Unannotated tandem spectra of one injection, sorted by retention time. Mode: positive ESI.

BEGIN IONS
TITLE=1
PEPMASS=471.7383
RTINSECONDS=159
86.0969 100
87.1002 11
132.1034 61
133.1064 6
169.0768 5
173.1307 12
178.1400 4
245.1897 29
246.1882 4
296.1515 5
306.1203 4
324.1466 18
341.1489 17
397.1906 9
397.6928 9
435.1801 4
453.1956 6
468.2757 4
END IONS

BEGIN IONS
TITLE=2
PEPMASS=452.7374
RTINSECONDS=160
120.0786 8
157.0490 5
157.1006 6
185.0891 6
194.1232 6
212.1441 6
239.0901 20
263.1421 100
264.1399 17
266.1326 5
284.1830 6
288.1079 8
299.1603 12
321.6739 5
326.1578 5
333.9560 5
347.6981 6
350.0191 6
350.1728 13
361.2021 19
361.6997 6
363.2129 5
370.0069 5
370.1931 15
370.7114 11
444.2464 9
444.7509 5
452.7413 33
END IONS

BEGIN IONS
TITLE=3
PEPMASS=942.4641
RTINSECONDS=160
126.0531 8
130.0657 9
135.0069 8
149.0170 5
172.9926 7
296.1473 11
300.1474 6
324.1437 8
346.9886 7
502.7343 9
700.2988 5
722.7798 8
726.3757 7
737.6653 7
742.9603 10
767.8760 8
770.7657 8
776.3550 7
783.0720 7
783.4007 10
787.3962 5
794.3490 6
805.4171 7
812.3738 16
823.5114 6
844.0335 6
858.8190 6
942.4632 100
END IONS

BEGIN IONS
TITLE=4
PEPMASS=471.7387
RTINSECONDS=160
86.0968 100
87.0951 4
110.0707 12
130.0618 8
132.1039 61
159.0927 6
228.1020 4
245.1890 19
296.1576 19
321.1856 4
324.1505 13
332.2163 5
341.1456 4
397.1806 5
397.6759 6
435.1844 7
453.1902 11
462.7204 4
END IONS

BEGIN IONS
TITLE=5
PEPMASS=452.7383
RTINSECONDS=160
112.0915 4
115.0911 4
167.0961 4
167.1181 5
185.0976 5
192.1144 5
209.1440 5
217.1348 9
254.1621 12
263.1412 100
264.1460 17
314.6736 4
321.1082 5
321.6720 11
324.8999 4
347.1982 7
350.1708 15
356.2062 5
361.1950 16
361.6906 6
370.2079 5
408.2356 9
443.7308 8
444.2370 8
END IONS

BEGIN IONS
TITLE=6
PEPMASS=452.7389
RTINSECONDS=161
162.0271 7
195.1119 6
196.1148 5
252.0244 5
263.0934 7
263.1400 100
264.1405 26
307.6799 6
312.6713 5
313.1685 9
315.1249 5
317.1221 5
322.1792 7
322.6598 5
347.1885 11
350.1748 17
359.2476 6
361.1834 9
370.1961 44
370.7129 9
378.9003 9
389.0220 6
390.4281 7
391.2157 8
411.1409 9
418.2183 6
443.7350 5
452.7325 20
END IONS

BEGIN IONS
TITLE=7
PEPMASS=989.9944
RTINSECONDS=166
204.0843 14
209.0689 15
226.9563 26
295.1313 25
329.1586 21
359.0143 19
472.9669 19
481.0291 14
488.1807 13
570.2773 19
574.8135 19
616.2889 20
751.0604 18
764.8456 16
780.6614 14
819.8425 17
826.0993 15
831.1694 17
840.2409 16
845.8127 18
862.7823 14
876.7335 13
879.3015 17
882.8094 14
886.5354 15
913.4654 16
935.1732 18
989.9988 100
END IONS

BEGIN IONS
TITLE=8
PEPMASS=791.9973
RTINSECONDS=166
135.0051 9
224.0980 6
263.1411 27
264.1407 11
268.1435 6
283.1414 7
301.1300 7
329.0890 6
334.1303 6
408.1857 6
443.2040 7
527.7343 18
528.2360 9
528.7314 8
577.2712 6
577.7589 6
580.7677 7
610.8768 6
666.8068 7
758.7738 6
770.8156 6
771.4066 7
780.4014 7
780.7504 8
782.5129 6
789.4517 10
791.9979 100
END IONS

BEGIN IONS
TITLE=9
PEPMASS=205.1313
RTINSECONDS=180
84.9624 10
178.1182 18
205.1339 100
END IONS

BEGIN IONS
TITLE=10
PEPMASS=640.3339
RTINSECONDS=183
213.1574 18
240.8774 14
296.1165 19
314.2197 18
325.2828 15
335.2432 24
343.2462 16
353.2497 31
375.1413 15
385.1114 23
389.2678 16
392.1917 17
404.9491 15
447.2648 20
454.1716 15
458.7253 18
462.5638 21
464.2640 24
464.3058 100
465.3028 70
466.2986 20
517.8076 14
536.1873 17
541.8783 18
557.6917 19
619.2389 23
619.7087 19
636.4235 27
END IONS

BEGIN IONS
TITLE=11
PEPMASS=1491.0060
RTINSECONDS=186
138.0558 48
168.0659 28
204.0887 59
274.0899 100
275.1007 21
292.1111 24
366.1388 93
589.2524 20
824.4031 29
936.4327 19
1032.4840 19
1425.4336 20
1425.7434 22
1435.5906 21
1468.5576 18
1468.7252 29
1469.2032 32
1469.8463 23
1475.3488 21
1478.4875 20
1479.6959 36
1480.1741 31
1481.4612 19
1482.9534 21
1484.5907 25
1485.3236 21
1485.5450 26
1485.6200 21
END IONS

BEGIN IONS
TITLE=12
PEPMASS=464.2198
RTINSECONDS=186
141.0177 1
190.1214 1
203.0767 1
210.1211 2
215.1270 1
223.1161 1
224.1009 1
226.9509 1
227.1173 1
238.0535 1
242.8806 1
251.1156 1
253.1989 1
264.1185 2
271.1095 3
288.1586 6
297.1241 21
298.1231 2
299.1368 2
323.1393 1
363.9887 1
366.9667 1
404.1925 2
442.0034 1
446.1945 2
447.2399 3
452.1773 1
464.2198 100
END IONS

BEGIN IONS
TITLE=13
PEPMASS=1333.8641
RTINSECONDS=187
120.0798 27
136.0792 22
138.0561 100
144.0648 21
167.0357 34
186.0752 25
204.0865 58
238.0711 19
274.0921 83
292.0991 20
366.1411 93
368.1382 29
923.6427 18
1046.3181 18
1209.4446 19
1240.0477 20
1249.9417 18
1276.6042 22
1299.0437 18
1310.4484 19
1314.0193 26
1324.1848 20
1329.3839 20
1330.1497 22
1331.7554 22
1331.9003 22
1333.8512 18
END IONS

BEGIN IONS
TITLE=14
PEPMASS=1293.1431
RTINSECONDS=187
126.0547 42
129.1068 14
138.0536 23
167.0354 15
168.0652 26
179.0383 16
186.0751 33
204.0889 66
214.0695 14
274.0915 100
292.1054 25
366.1392 29
657.2386 32
721.0951 15
867.1758 18
911.7833 15
942.1659 14
1032.4707 19
1192.8341 20
1247.7236 18
1259.3202 19
1268.2002 19
1280.9951 18
1282.8816 22
1283.3329 16
1284.1505 15
1284.9359 18
1289.1654 19
END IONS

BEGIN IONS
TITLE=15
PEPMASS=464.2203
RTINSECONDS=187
134.0616 5
136.8321 4
178.0853 5
186.0886 6
195.0940 4
203.0695 5
253.1996 6
270.1967 7
271.1994 5
279.1140 5
285.1221 13
289.2332 4
297.1245 51
298.1255 22
314.1254 5
317.1573 4
320.0453 4
343.1322 4
377.1705 4
387.9580 4
404.1906 5
412.2902 12
423.9821 4
428.1750 6
430.2914 8
434.8972 5
460.1161 6
464.2193 100
END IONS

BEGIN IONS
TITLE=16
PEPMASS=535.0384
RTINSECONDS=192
155.0760 10
183.9497 10
188.0758 36
201.9616 8
209.9661 8
224.9847 8
264.1362 8
290.9900 11
293.9651 9
299.9831 8
301.9816 16
302.9905 60
303.1216 9
303.9979 17
315.9845 9
320.0042 13
327.0911 9
333.0004 10
347.9479 9
347.9796 11
348.9748 31
373.2544 8
406.9599 9
420.0262 10
464.8777 11
482.1967 11
487.0064 9
535.0370 100
END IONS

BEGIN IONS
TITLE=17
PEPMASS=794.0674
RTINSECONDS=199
86.0963 100
110.0704 38
120.0809 93
129.1037 72
136.0777 57
159.0889 47
185.0904 24
185.1659 37
186.1265 37
209.1035 44
212.1426 32
223.1563 23
237.1361 30
249.1277 25
284.1290 31
328.1763 24
361.1934 21
384.7167 29
546.7787 24
627.3391 27
654.3550 48
655.3389 37
671.3220 22
680.3851 24
739.3966 23
740.4050 22
749.8394 27
791.2990 23
END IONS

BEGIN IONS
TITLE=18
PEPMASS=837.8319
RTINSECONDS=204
86.0970 37
120.0806 25
129.1008 23
213.1571 23
215.1387 50
217.1335 31
251.1083 27
272.1710 29
285.1582 21
328.2248 20
343.2098 100
344.2118 40
345.2117 20
427.3021 24
602.3134 21
607.9402 19
734.8035 20
746.8542 30
766.6432 21
768.4196 27
778.6166 19
782.3877 21
803.7449 19
805.2224 24
807.5922 21
831.4657 19
835.0712 23
837.8320 58
END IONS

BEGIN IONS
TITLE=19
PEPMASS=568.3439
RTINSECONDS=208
159.1132 8
172.8507 9
185.0930 10
197.9698 9
217.0325 9
273.2654 10
279.1760 8
309.1139 9
312.1227 10
321.2281 9
356.2955 100
357.2128 11
357.2411 10
357.2956 29
358.2761 10
359.6596 10
360.9619 8
375.1618 10
390.2693 16
397.9599 10
412.1158 12
425.1168 10
453.2734 10
469.2464 8
497.0665 8
532.3419 8
538.9492 10
555.9151 11
END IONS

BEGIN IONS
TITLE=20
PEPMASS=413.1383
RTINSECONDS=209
134.9951 10
142.9399 100
155.0922 11
159.1176 10
210.0919 8
246.8773 8
256.8778 9
267.1501 10
287.1349 8
289.2161 6
339.2692 7
343.1008 9
356.1547 8
369.0569 6
384.0805 6
396.2280 5
411.1526 4
411.2458 4
411.3096 13
END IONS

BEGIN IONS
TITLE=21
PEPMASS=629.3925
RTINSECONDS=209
107.0860 10
145.1027 11
197.1066 12
215.1815 10
227.1908 10
299.1384 30
331.1572 10
333.1726 13
340.2669 10
381.3164 69
382.3142 28
399.3304 100
400.3309 24
409.1221 12
414.3062 23
416.3112 16
417.3366 46
418.3397 10
425.0378 14
432.3087 44
433.2929 13
433.3164 14
435.3511 27
450.3170 12
474.3067 10
520.5477 10
557.2933 11
622.0431 10
END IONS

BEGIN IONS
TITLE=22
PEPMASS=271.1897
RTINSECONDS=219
156.0085 3
195.1400 4
196.1391 3
199.1127 4
214.8994 3
227.0640 2
231.1127 4
237.0710 4
237.1547 4
251.0881 3
251.2013 2
255.1621 11
269.0988 4
271.1899 100
END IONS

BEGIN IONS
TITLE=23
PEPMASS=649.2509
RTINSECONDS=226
85.0293 11
139.0101 12
156.0760 10
173.1123 8
219.1321 14
237.0006 10
240.0861 11
257.1397 11
272.1548 11
273.1219 10
285.1268 13
299.1375 100
300.1440 40
301.1155 11
301.1583 24
303.1189 12
327.1420 9
396.2183 10
429.1391 12
436.0358 12
452.2274 14
476.2813 10
518.1897 13
528.4959 13
606.7622 11
627.2372 10
630.6703 15
649.2504 90
END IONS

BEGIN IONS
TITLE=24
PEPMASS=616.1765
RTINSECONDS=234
126.9486 1
164.9785 1
232.9192 1
246.9181 1
289.9463 1
310.9824 1
333.2106 1
351.9576 1
352.9472 1
452.5157 1
478.2003 1
495.1462 1
496.1618 1
497.1404 1
498.1520 5
499.1512 4
517.8060 1
540.0096 2
553.0014 1
555.1699 2
557.1654 16
558.1640 11
559.1724 1
559.3100 1
602.1582 1
607.2391 1
614.1809 7
616.1782 100
END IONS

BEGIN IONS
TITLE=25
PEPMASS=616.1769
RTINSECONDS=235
377.1411 1
483.1241 1
498.1493 4
499.1552 1
555.1752 2
556.1764 1
557.1636 11
558.1691 4
559.1697 2
599.2454 1
604.9173 1
610.5907 1
614.1818 5
616.1765 100
END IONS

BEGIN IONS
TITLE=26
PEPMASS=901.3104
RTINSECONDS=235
614.1835 16
615.1823 7
616.1749 100
617.1805 50
618.1876 15
867.5086 4
901.3164 7
END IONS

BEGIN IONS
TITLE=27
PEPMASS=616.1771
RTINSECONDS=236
287.1413 1
497.1418 1
498.1504 6
555.1642 1
557.1619 15
558.1660 7
559.1663 1
614.1799 8
616.1771 100
END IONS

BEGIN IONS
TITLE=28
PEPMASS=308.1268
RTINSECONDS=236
145.0328 10
155.1252 12
176.9582 7
214.9149 8
222.9130 5
248.7925 5
258.0560 6
261.1500 5
272.9372 6
279.0097 6
291.1998 12
293.2194 13
306.1384 9
308.1313 100
END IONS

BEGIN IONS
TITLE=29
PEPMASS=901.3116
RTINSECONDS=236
557.1596 17
558.1685 5
615.1879 5
616.1763 100
617.1757 27
618.1823 9
622.0203 4
834.4645 4
898.9044 4
END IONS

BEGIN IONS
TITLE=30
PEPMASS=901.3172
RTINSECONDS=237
86.0995 27
102.0582 11
138.0540 11
159.1035 14
207.1034 11
223.0942 9
454.1602 9
456.9245 13
467.2872 10
518.2270 11
534.8432 10
554.6958 9
555.1542 9
616.1798 100
617.1779 65
618.1926 12
633.3060 9
711.1757 9
725.6360 14
725.7996 9
764.7169 15
785.8974 9
786.7563 10
810.8397 8
849.5302 9
876.1230 15
897.4509 10
899.2084 16
END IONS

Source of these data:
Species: Homo sapiens
Instrument: maXis
Preparation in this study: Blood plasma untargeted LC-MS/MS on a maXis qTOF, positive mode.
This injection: method: LC-MS/MS positive mode maXis; material: blood plasma; treatment: probe drugs (omeprazole, dextromethorphan, caffeine, midazolam); time: 005 min after dosing; clinical group: before antibiotics
Project: INN - Drug Metabolism Blood
Keywords: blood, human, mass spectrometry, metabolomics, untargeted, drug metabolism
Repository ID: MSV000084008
